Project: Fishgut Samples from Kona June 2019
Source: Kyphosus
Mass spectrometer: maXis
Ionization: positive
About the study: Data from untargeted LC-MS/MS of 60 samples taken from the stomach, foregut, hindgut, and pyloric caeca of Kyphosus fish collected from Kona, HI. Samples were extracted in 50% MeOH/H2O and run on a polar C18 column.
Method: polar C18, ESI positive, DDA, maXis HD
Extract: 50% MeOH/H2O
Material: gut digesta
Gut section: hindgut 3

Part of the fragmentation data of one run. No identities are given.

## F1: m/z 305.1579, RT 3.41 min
84.0797 = 64
86.0962 = 41
98.0562 = 42
110.0721 = 48
146.0587 = 41
165.0894 = 40
177.0530 = 110
188.0697 = 104
305.1578 = 999

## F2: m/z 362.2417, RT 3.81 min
86.0965 = 189
110.0706 = 90
120.0811 = 143
129.1052 = 60
156.1053 = 76
169.1329 = 57
188.0674 = 54
195.0972 = 63
201.1252 = 108
362.2418 = 999

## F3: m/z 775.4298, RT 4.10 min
133.0864 = 6
775.4303 = 999

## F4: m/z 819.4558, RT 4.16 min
133.0850 = 8
819.4553 = 999

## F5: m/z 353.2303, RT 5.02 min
119.0860 = 51
241.0723 = 63
259.0829 = 115
293.1725 = 38
351.2101 = 51
353.2304 = 999

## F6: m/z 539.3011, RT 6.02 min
104.1057 = 102
184.0741 = 544
423.3258 = 120
441.3336 = 875
442.3348 = 227
457.3304 = 108
459.3448 = 999
460.3479 = 287
461.3499 = 80
481.2288 = 198

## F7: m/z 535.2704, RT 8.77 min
184.8873 = 58
435.2630 = 25
437.2761 = 24
447.2254 = 42
463.2842 = 24
507.2773 = 57
508.2678 = 32
509.2681 = 26
535.2710 = 999

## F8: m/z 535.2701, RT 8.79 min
184.8882 = 66
435.2283 = 42
435.2610 = 38
437.2687 = 40
447.2161 = 40
507.2745 = 73
508.2454 = 54
508.2742 = 48
509.2914 = 130
535.2703 = 999

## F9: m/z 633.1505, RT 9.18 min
184.8911 = 38
226.9510 = 35
242.8457 = 48
357.0644 = 44
631.1981 = 40
633.1503 = 999

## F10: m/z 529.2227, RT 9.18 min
184.8886 = 128
456.2281 = 168
457.2331 = 55
459.2501 = 67
529.2233 = 999

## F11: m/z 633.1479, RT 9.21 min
184.8892 = 79
226.9517 = 84
346.7831 = 50
401.2643 = 52
633.1486 = 999

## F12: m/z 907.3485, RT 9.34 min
184.8920 = 7
283.0193 = 91
284.0222 = 7
446.7068 = 7
515.1954 = 10
627.5374 = 16
649.5170 = 16
907.3489 = 999

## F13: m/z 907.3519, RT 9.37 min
119.0846 = 19
283.0197 = 297
341.3048 = 28
516.1949 = 20
627.5366 = 40
628.5389 = 21
649.5205 = 46
907.3507 = 999

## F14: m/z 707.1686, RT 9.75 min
184.0772 = 35
184.8887 = 42
200.9508 = 64
216.9274 = 61
223.0657 = 46
252.8764 = 60
357.0704 = 43
707.1666 = 999

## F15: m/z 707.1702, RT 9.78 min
184.0751 = 43
184.8895 = 69
200.9535 = 70
226.9478 = 33
252.8792 = 34
342.7751 = 44
356.0677 = 36
357.0697 = 33
361.0268 = 34
707.1678 = 999

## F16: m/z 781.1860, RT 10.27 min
146.9834 = 49
158.9642 = 85
184.8895 = 66
200.9543 = 77
216.9221 = 216
226.9509 = 220
252.8779 = 48
599.4997 = 65
723.5048 = 58
781.1866 = 999

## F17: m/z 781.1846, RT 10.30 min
216.9226 = 248
226.9531 = 183
287.0097 = 38
357.0703 = 42
781.1879 = 999

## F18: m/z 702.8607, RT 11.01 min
90.9760 = 82
158.9661 = 245
200.9521 = 49
216.9235 = 44
226.9511 = 999
294.9404 = 60
362.9234 = 100

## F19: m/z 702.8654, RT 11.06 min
90.9767 = 128
158.9654 = 277
216.9214 = 80
218.9179 = 41
226.9516 = 999
227.9513 = 46
362.9231 = 157
430.9190 = 49

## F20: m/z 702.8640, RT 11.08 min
90.9777 = 90
158.9650 = 204
226.9517 = 999
227.9559 = 64
294.9398 = 64
362.9271 = 149

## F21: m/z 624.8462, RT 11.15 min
158.9648 = 43
216.9232 = 73
226.9521 = 103
477.9912 = 49
540.0062 = 95
622.0291 = 999
623.0323 = 180

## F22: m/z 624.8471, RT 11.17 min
158.9648 = 62
216.9232 = 71
226.9512 = 116
477.9894 = 50
540.0073 = 112
558.0181 = 41
622.0290 = 999
623.0319 = 175

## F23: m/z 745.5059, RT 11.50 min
83.0613 = 999
135.0049 = 54
158.9665 = 86
200.9529 = 198
216.9222 = 100
226.9530 = 226
268.9676 = 59
336.9282 = 102
685.4327 = 99
686.4402 = 56

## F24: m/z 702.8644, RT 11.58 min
158.9639 = 220
226.9516 = 999
227.9582 = 54
294.9421 = 64
362.9276 = 161
430.9121 = 47

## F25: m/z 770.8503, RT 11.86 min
158.9651 = 209
226.9522 = 999
227.9558 = 50
294.9399 = 124
362.9283 = 322
430.9149 = 169

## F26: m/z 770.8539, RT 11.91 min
90.9767 = 106
158.9651 = 199
226.9518 = 999
227.9568 = 54
228.9533 = 43
294.9425 = 105
362.9305 = 205
430.9142 = 150

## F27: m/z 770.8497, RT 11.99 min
90.9767 = 54
158.9649 = 215
226.9528 = 999
294.9373 = 88
362.9247 = 225
430.9135 = 126

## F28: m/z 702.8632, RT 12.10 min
90.9768 = 89
158.9648 = 302
226.9511 = 999
294.9398 = 128
362.9262 = 172
430.9150 = 48

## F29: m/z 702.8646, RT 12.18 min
90.9767 = 59
158.9643 = 211
226.9514 = 999
362.9263 = 153
430.9144 = 41

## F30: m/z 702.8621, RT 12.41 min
90.9766 = 53
158.9643 = 201
226.9516 = 999
227.9555 = 44
294.9392 = 56
362.9267 = 181
430.9139 = 72
